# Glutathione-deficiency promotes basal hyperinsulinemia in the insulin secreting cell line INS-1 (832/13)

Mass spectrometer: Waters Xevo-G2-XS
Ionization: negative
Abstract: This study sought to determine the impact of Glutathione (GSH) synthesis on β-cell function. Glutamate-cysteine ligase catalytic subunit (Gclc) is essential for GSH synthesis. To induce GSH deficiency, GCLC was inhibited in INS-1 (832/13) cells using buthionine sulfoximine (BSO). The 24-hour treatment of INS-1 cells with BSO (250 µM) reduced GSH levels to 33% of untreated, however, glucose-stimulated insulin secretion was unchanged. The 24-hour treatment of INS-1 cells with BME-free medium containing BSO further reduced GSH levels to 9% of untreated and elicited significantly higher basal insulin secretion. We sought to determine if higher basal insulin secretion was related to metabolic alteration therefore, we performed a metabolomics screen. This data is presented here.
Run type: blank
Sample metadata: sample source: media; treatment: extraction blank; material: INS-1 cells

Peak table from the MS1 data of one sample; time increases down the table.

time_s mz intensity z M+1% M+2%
309 1057.117 3.8e3 - - -
309 592.011 3.1e3 - - -
309 1190.994 4.6e3 - - -
309 1129.068 4.2e3 - - -
309 1103.018 3.1e3 - - -
310 1003.044 3.7e3 - - -
310 964.059 2.2e4 - - -
310 1046.063 1.7e4 - - -
310 786.037 7.6e3 - - -
310 50.125 7.0e3 - - -
310 263.013 5.6e3 - - -
310 1057.129 3.6e3 - - -
310 1195.050 2.7e4 - - -
310 472.037 1.4e4 - - -
310 1085.039 3.7e3 - - -
310 1109.024 3.6e3 - - -
310 555.039 3.1e3 - - -
311 1113.047 2.9e4 1 21 -
311 1184.020 6.5e3 - - -
311 458.017 3.0e3 - - -
311 1118.023 3.0e3 - - -
311 1166.552 3.0e3 - - -
311 1088.996 2.9e3 - - -
311 308.033 5.9e3 - - -
311 637.048 5.0e3 - - -
311 757.029 4.8e3 - - -
311 883.055 4.7e3 - - -
311 921.045 4.1e3 - - -
311 692.993 3.6e3 - - -
311 1160.995 3.2e3 - - -
311 50.001 8.9e3 - - -
311 593.020 6.8e3 - - -
311 1190.035 6.4e3 - - -
311 965.054 6.2e3 - - -
311 1178.030 3.6e3 - - -
312 78.875 6.4e3 - - -
312 638.109 5.3e3 - - -
312 392.099 7.3e3 - - -
312 347.011 3.8e3 - - -
312 660.093 3.6e3 - - -
